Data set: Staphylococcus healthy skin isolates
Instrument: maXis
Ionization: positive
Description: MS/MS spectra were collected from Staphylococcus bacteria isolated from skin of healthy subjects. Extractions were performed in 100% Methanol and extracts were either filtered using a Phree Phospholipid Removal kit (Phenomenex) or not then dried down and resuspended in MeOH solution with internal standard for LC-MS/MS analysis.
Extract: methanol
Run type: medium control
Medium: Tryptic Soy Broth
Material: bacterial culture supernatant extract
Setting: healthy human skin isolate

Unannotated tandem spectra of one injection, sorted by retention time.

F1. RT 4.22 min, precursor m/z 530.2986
229.1551/100
271.1440/48
299.1422/40
343.1389/36
300.1406/33
197.1268/31
288.0826/24
243.1188/24
255.1114/24
298.1591/24
302.1177/23
102.0624/23
236.1418/22
215.1452/21
173.1287/21
464.2911/20
263.1501/20
256.1563/19
243.1483/19
130.0644/19
152.1001/19
246.0967/19
331.0674/18
86.0792/18
366.3211/17
276.1498/17
148.0599/17
235.1265/17

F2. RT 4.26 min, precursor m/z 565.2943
230.1145/100
221.0948/41
193.1020/23
344.1808/21
226.1203/15
227.1058/15
326.1673/10
231.1208/9
199.1423/9
229.1552/8
183.1191/8
243.1331/8
496.8062/7
232.1204/7
553.3267/6
345.1890/6
175.0899/6
171.1467/6
329.1861/5
294.1845/5
427.2188/5
464.2527/5
116.0736/5
209.0957/5
451.1894/5
190.0503/5
246.1701/5
219.1413/5

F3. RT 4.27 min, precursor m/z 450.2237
291.1323/100
450.2237/61
424.2349/35
233.1604/26
188.1451/25
305.1490/18
312.1561/17
186.0870/17
244.1248/16
378.1112/16
193.1254/15
257.0895/15
372.1984/15
288.1507/15
144.0845/14
229.1464/14
121.0744/14
264.1495/14
337.0622/14
166.0830/14
245.1361/13
260.1229/13
104.0548/13
257.1495/13
406.2009/13
257.0732/12
292.1371/12
175.1281/12

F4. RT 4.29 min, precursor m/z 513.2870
245.1148/100
229.1552/48
160.1141/31
215.1422/26
244.1402/24
301.1876/24
199.1425/22
199.1090/21
245.0711/19
273.1986/19
246.1138/17
253.0940/16
441.2707/16
171.1517/15
158.0597/14
133.0769/14
329.1675/14
179.1161/14
183.1429/14
383.2316/13
325.1121/12
357.1776/12
426.2342/12
169.1338/12
342.1893/12
174.1255/11
183.1853/11
255.1649/11

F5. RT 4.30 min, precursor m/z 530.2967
229.1527/100
530.3031/75
264.1561/33
205.0852/26
166.0874/25
270.1526/24
248.0938/22
527.3229/20
265.1490/18
197.1279/17
305.1531/17
396.1385/17
268.1364/16
489.2023/16
86.0947/16
249.1475/16
300.1540/15
371.2156/15
211.1403/14
302.1137/14
155.0789/13
274.1340/13
183.1169/13
239.1544/13
299.1059/13
360.1824/13
116.0772/12
173.0719/12

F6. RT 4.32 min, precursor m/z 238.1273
238.1251/100
152.5374/18
163.0774/13

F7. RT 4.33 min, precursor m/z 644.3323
229.1567/100
340.1872/37
644.3253/32
283.1105/29
227.1181/22
229.1097/18
263.1390/18
344.1767/17
213.1241/14
381.1700/14
493.2412/14
634.8043/14
380.1677/14
255.1165/14
244.1312/13
252.1523/13
236.1112/12
195.1188/12
256.1176/12
327.1340/11
363.2360/11
610.3555/11
389.1434/11
584.3243/11
116.0714/11
368.2173/11
360.1889/10
345.1938/10

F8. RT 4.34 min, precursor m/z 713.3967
229.1539/100
713.3962/40
247.1225/31
275.1232/25
326.2083/19
360.2130/15
230.1546/14
372.1714/13
344.1633/13
244.1329/12
204.1140/12
486.2689/12
456.0065/11
465.2721/11
285.1167/11
491.1875/10
173.1276/10
245.1141/10
378.2305/10
183.1518/10
244.1550/10
583.3217/10
322.1212/10
699.4076/10
404.2109/10
248.1224/9
315.1854/9
559.7738/9

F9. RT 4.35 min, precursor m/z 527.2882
229.1555/100
299.1400/98
271.1436/48
200.0721/35
127.0881/16
223.1085/14
201.0760/14
331.0618/12
525.2277/11
300.1466/11
116.0741/10
120.0843/10
217.1440/10
398.2242/9
187.1112/9
258.1060/8
480.2584/8
229.1173/8
499.1899/8
244.1422/8
189.1214/7
258.1399/7
263.1398/7
286.0807/7
118.0924/7
186.1050/7
262.1034/7
442.1932/7

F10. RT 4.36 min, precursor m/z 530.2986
229.1547/100
530.2925/50
299.1389/37
273.1372/28
271.1458/18
230.1524/17
229.1172/15
231.1170/15
263.1206/14
300.1501/14
233.1407/13
216.1198/12
300.0879/12
206.0594/12
155.0866/11
237.1008/11
264.8948/11
195.1148/11
183.1530/10
264.1050/10
102.0516/9
269.0801/9
120.0457/8
453.6975/8
274.1522/8
283.1136/8
399.1547/8
247.1183/8

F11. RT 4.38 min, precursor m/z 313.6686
273.1339/100
116.0708/69
301.1266/32
206.0589/23
274.1380/19
302.1411/15
188.0483/9
231.0861/9
205.0726/7
86.1021/7
207.0589/7
231.1224/6
286.0931/6
117.0699/5
186.0672/5
203.1161/4
242.1706/4
218.0686/4
156.0616/4
240.1325/4
250.2271/4
226.1191/4
183.1486/3
205.0419/3
108.0558/3
206.0249/3
264.0875/3
183.1271/3

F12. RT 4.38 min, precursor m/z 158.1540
158.1553/100
102.0947/31

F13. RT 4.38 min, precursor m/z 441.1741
266.1287/100
441.1713/39
294.1290/33
201.1256/22
185.0721/20
167.0564/19
294.1017/19
326.6853/17
267.1225/17
195.0529/16
213.0374/16
133.0894/15
230.1372/14
257.0967/14
244.1301/13
211.1439/12
213.1550/12
245.1258/12
355.1470/12
249.1240/12
167.1527/12
274.1442/11
280.1386/11
183.1470/11
212.1376/11
350.1961/11
204.1782/11
310.2237/11

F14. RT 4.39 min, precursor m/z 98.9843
98.9838/100
99.0925/19
98.0564/16

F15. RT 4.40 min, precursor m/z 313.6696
273.1369/100
116.0720/97
301.1315/57
188.0440/19
206.0579/17
183.1505/14
211.1433/12
274.1375/10
231.0890/9
117.0737/8
231.1261/8
205.0762/8
302.1239/6
211.1058/6
148.0637/5
261.0206/5
217.0621/4
116.0297/4
205.0585/4
303.1389/4
118.0761/4
178.0640/4
300.1414/4
182.1022/3
217.0862/3
232.1227/3
184.1538/3
295.1848/3

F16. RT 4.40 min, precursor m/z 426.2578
215.1406/100
309.1801/40
426.2586/19
272.1464/13
309.1462/10
206.0929/8
310.1706/8
267.0451/7
369.1964/7
216.1288/7
214.9976/7
268.0559/7
424.2282/7
233.1052/7
357.6753/7
310.1960/7
407.1366/7
362.1136/7
422.1636/6
140.1242/6
216.1058/6
236.1054/6
401.2068/6
183.1162/6
295.1320/6
358.2187/6
235.1034/5
203.0832/4

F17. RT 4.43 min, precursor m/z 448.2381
448.2399/100
235.1460/61
229.1557/43
221.0982/41
193.0973/40
349.1633/40
270.1610/38
446.2430/37
334.1612/35
141.1698/30
174.0861/26
231.1183/25
383.2243/25
247.1084/24
254.1069/24
240.1381/24
167.0361/23
175.0845/22
277.1193/21
336.1897/20
286.1642/19
201.1222/19
230.1544/19
350.1659/18
384.2373/18
307.1635/17
213.1438/16
259.1461/16

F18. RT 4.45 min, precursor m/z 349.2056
231.1243/100
229.1540/89
259.1226/38
193.0974/37
230.1552/37
245.0566/20
183.1407/19
173.1216/17
300.1886/16
310.3575/16
238.1402/12
318.1813/12
182.0890/12
259.0909/12
183.1193/11
309.7228/9
292.0923/8
309.8626/8
307.9856/6

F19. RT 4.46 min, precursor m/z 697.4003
229.1565/100
183.1459/52
440.3049/47
439.2982/45
231.1225/37
356.1722/32
246.1197/28
259.1320/26
245.1178/25
105.0806/25
229.1248/22
184.1118/20
564.3082/19
583.2686/19
230.1099/19
228.0216/18
307.1403/16
373.0942/16
428.1228/16
306.1912/16
318.1459/16
333.1222/16
355.1808/16
552.3749/16
554.2126/15
551.3035/15
211.1425/15
259.1032/15

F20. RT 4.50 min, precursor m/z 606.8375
344.1819/100
227.1033/22
259.1867/20
583.3386/15
199.1099/13
342.1808/13
287.1746/11
217.1353/11
345.1894/10
604.2966/9
230.1044/9
455.2656/9
195.1095/8
344.1269/8
101.0734/8
245.1201/7
167.1127/7
104.0608/6
228.0957/6
584.3201/6
229.1215/6
200.1129/6
427.2727/6
116.0714/6
261.1158/6
461.2361/6
594.3002/6
260.1869/6

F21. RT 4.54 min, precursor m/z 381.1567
381.1605/100
120.0637/23
273.1165/22
145.0888/20
171.9874/20
273.1499/19
105.0347/18
306.1476/17
132.1075/16
251.1550/14
206.0522/14
246.1333/14
179.0637/14
244.1303/14
364.2106/13
215.1526/12
231.1209/12
302.1218/12
181.0682/12
199.1056/11
251.1202/11
321.0988/11
379.1730/11
271.0637/11
175.0591/10
230.1640/10
280.1361/10
255.0776/10

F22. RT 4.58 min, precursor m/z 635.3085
357.1840/100
229.1552/35
635.3068/31
244.1387/30
520.2502/29
521.2523/25
520.1889/24
280.0952/20
423.1457/20
194.1169/19
86.0911/18
493.2411/18
116.0719/17
440.6611/17
233.1268/17
232.1293/16
230.1594/15
492.2487/14
103.0215/14
421.1681/14
342.1865/13
120.0844/13
326.1832/13
360.1839/13
427.1974/13
373.2194/13
384.2303/13
236.1637/12

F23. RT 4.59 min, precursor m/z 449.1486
393.0899/100
229.1495/23
312.1409/21
394.0840/18
166.0950/17
200.1166/16
177.0779/15
211.1373/12
222.1545/12
287.1803/12
337.0172/11
226.1224/11
244.1118/11
190.0764/10
169.1518/10
235.1461/10
189.0774/9
201.1263/9
370.1343/9
369.1861/9
447.3620/9
261.1299/8
266.1048/8
137.1091/7
271.1781/7
447.1915/7
383.2296/7
238.1266/6

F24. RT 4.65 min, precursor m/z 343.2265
118.0902/100
335.1466/47
198.1449/41
86.0961/40
336.1563/34
343.2219/30
229.1534/27
211.1472/23
116.0660/22
277.2066/18
226.1399/16
287.2344/14
184.1418/13
158.0601/13
185.1610/13
110.0672/13
307.1887/13
317.1251/13
223.1647/12
240.0844/12
336.0564/12
268.0209/12
212.1462/11
117.0684/10
213.0979/10
240.0692/10
335.1045/10
268.0740/10

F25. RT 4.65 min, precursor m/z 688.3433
335.1480/100
326.2070/85
363.1431/50
211.1472/39
268.0706/27
279.0757/25
222.0697/25
183.1500/19
229.1532/19
574.2864/17
230.1142/17
240.0755/17
573.2755/17
124.0664/16
611.0191/15
299.1852/15
505.2323/14
507.2671/14
267.0948/12
364.1335/12
405.1123/12
336.1352/12
545.3032/11
430.2455/11
345.1556/11
327.2065/10
685.3824/10
220.1545/10

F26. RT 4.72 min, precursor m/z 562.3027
344.1813/100
295.1660/57
229.1587/38
295.1212/26
199.1011/25
358.2021/25
392.2128/24
363.2052/22
213.1381/21
472.2184/19
131.0527/19
118.0903/18
286.1774/18
340.7048/18
504.7972/18
369.0866/17
289.1581/17
345.1951/17
562.3107/17
198.1179/16
201.1730/16
263.1484/16
390.1299/16
170.1190/16
183.1124/15
316.1432/15
411.1534/15
454.2202/14

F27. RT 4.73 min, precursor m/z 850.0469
807.9946/100
850.0474/40
675.9726/21
809.0255/19
807.9194/18
563.9691/17
495.9609/15
543.9665/13
676.0109/12
431.9484/10
331.1964/10
359.9398/10
377.1397/9
808.9874/9
266.1204/9
566.9537/9
741.2969/9
230.0789/9
247.1317/9
317.9484/9
229.1331/8
807.8520/8
408.9939/8
236.9608/8
275.9289/8
336.1436/8
358.8812/8
398.1075/8

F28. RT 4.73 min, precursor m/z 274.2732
257.2469/100
238.1003/68
233.1321/57

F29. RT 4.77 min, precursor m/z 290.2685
290.2691/100
242.2492/13
251.1463/5
120.0888/3
110.0744/3
175.1099/3
195.0112/3
80.9428/3
116.0727/3
102.0558/3
170.0975/3
233.0826/2
122.0818/2
181.1237/2
272.2556/2
251.0943/2
243.2446/2
273.1856/2
286.1769/1

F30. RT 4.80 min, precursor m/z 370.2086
229.1520/100
273.1324/35
230.1582/21
206.0599/15
132.1003/14
211.1445/12
301.1414/12
274.1372/10
231.1269/10
301.1183/9
188.0406/8
183.1493/7
301.0923/6
212.1454/5
87.1018/5
259.1282/4
206.0213/4
302.1377/4
88.9754/4
184.1483/4
212.0765/4
311.9781/4
346.0591/4
229.0991/3
230.1276/3
86.0860/3
116.0733/3
187.1042/3

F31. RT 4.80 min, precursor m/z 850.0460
807.9925/100
850.0507/31
808.9973/23
675.9761/15
359.9392/8
675.8765/8
489.1626/8
811.0305/7
226.1210/7
256.9637/7
245.9436/7
677.0362/7
299.9335/6
116.0726/6
563.9796/6
183.1550/6
247.9358/6
445.9246/6
473.2770/6
475.9624/5
620.3087/5
288.0036/5
359.1761/5
381.2672/5
215.9566/5
543.9791/5
244.1265/5
387.1812/5

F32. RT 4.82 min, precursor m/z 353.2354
353.2330/100
331.0592/26
233.1273/25
307.0857/22
261.0657/22
222.0560/20
244.1312/20
277.0816/20
197.1143/19
164.0961/18
142.9473/17
329.0655/17
304.9496/11
331.2302/8
275.1128/8

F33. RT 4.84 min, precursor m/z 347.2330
200.1632/100
347.2316/31
231.1197/26
251.1524/19
131.0729/14
200.1336/13
186.0835/13
219.1404/12
286.0361/10
229.1633/6
305.2499/6
201.1646/4

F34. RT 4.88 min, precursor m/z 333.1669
333.1621/100
220.1310/86
161.1102/30
314.1185/27
331.1160/16
279.2423/16
291.0648/14
229.1148/13
99.0677/11
187.0932/10
221.2086/8
100.9108/6

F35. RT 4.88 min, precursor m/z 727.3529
374.1696/100
307.0887/60
326.2131/54
375.1662/51
183.1494/50
327.2152/49
261.0815/42
402.1632/39
279.0895/36
211.1452/25
612.2964/22
612.2610/21
227.0891/17
348.0656/16
261.1305/16
403.1603/15
308.0990/15
323.1559/15
517.7593/14
284.8315/13
365.1245/13
479.1375/13
253.0780/12
289.0793/12
482.2856/12
104.0823/12
187.1036/12
259.1425/12

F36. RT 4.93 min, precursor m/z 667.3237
292.1084/100
264.1129/56
293.1105/16
294.1160/6
185.0719/5
265.1223/5
213.0690/4
167.0541/3

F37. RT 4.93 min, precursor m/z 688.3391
326.2076/100
335.1484/96
268.0718/85
363.1438/66
183.1512/59
211.1461/53
573.2848/50
460.1932/44
364.1556/28
336.1491/27
327.2086/22
116.0714/20
574.2838/20
250.0619/17
461.2009/16
269.0685/11
363.0921/9
184.1526/8
212.1469/8
230.1071/7
545.2751/7
440.2396/7
229.1568/7
462.1822/7
360.1850/6
442.2731/6
207.1577/6
245.0936/6

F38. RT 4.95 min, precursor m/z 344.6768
335.1475/100
116.0711/41
336.1572/30
268.0724/24
183.1478/22
269.0729/18
113.0417/14
229.1518/10
250.0475/10
251.1511/10
256.1181/9
201.0862/9
184.1461/8
223.1599/7
329.1144/7
267.0897/6
337.1550/6
227.1446/6
338.3063/5
307.1423/5
323.0693/5
211.1507/4
231.1223/4
333.6771/4

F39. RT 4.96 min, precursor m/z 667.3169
292.1054/100
264.1131/54
360.1949/49
293.1185/27
240.0789/19
410.1664/15
230.0495/14
270.1512/14
563.0987/14
229.1502/13
360.1647/13
209.1325/13
166.9981/13
489.0561/13
195.1108/12
255.1353/12
468.3192/12
457.1039/12
245.0961/12
274.8760/11
450.2595/11
548.7217/11
440.2230/11
391.1487/10
473.1860/10
550.2900/10
207.0975/10
204.1324/9

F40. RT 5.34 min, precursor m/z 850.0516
807.9921/100
850.0446/71
319.9337/23
546.2973/15
325.9638/14
415.1207/14
701.0362/13
418.9902/13
480.0002/13
289.1785/12
233.1190/11
441.9997/11
548.0981/11
655.2599/11
431.9489/11
809.9943/11
85.0851/11
182.9702/11
808.9998/11
543.9667/10
389.9491/10
569.0767/10
727.3482/10
566.1898/10
248.9067/10
314.9909/10
370.9784/10
563.9538/10

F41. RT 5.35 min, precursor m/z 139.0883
139.0914/100
123.0716/9

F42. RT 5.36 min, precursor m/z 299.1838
299.1802/100
279.2324/42
99.9881/20
251.2465/15
270.0841/14
281.2029/12
216.0712/12
258.2544/12
254.8905/11
257.2333/10
263.2121/9
259.1299/5

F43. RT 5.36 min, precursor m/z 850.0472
807.9994/100
809.0190/25
807.9318/21
675.9952/18
563.9867/15
693.9881/10
245.9476/10
236.9587/9
613.0635/9
282.9083/9
271.0818/8
351.1392/8
175.9857/7
543.9664/7
562.0226/7
448.9833/7
297.0304/7
791.9622/7
676.9669/7
325.0334/7
127.0302/6
342.8545/6
225.9400/6
302.0755/6
429.9482/6
504.9609/6
808.8832/6
357.0248/5

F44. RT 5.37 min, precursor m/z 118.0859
118.0854/100
117.9927/12

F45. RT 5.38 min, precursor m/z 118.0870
118.0874/100
118.0664/26

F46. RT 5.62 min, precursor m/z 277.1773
221.1125/100
277.1740/65
222.1374/26
219.1099/23
222.1167/22
273.9035/21
259.0419/19
259.0874/17
270.9330/16
199.1691/11
222.0760/9
181.0954/8

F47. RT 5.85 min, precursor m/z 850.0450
807.9971/100
809.0266/27
807.8922/24
359.9414/12
644.0240/12
523.9116/11
274.9784/11
631.1381/10
245.9346/8
585.4315/8
348.0899/8
511.7632/8
176.0206/8
348.9679/8
429.9531/7
165.9385/7
499.0439/7
765.8342/7
258.9467/7
221.9522/6
423.0748/6
360.1805/6
693.9857/6
319.9321/6
463.9955/6
470.6743/6
677.9996/6
809.4720/6

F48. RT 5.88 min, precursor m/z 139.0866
139.0902/100
122.0754/18
109.0727/18
120.0291/14
120.0452/11

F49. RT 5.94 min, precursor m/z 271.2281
211.1431/100
235.2116/90
190.9644/60
234.2327/56
254.2583/53
180.1427/51
217.1974/51
126.1008/47
232.1677/47
253.1564/37
208.2254/35
207.2139/25

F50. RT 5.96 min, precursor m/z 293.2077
153.0896/100
276.1409/78
101.0630/69
115.1121/58
234.8322/57
161.0993/52
265.1004/52
236.1414/51
233.0992/45
221.1286/42
269.1527/34
270.8118/25

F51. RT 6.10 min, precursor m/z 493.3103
493.3126/100
229.1570/23
284.0559/18
468.2210/15
210.0481/14
317.1748/14
326.9420/13
393.0264/13
415.1861/12
375.2725/11
446.1697/10
263.1309/9
458.1679/9
340.1874/9
317.0690/9
491.1065/5
313.0684/4
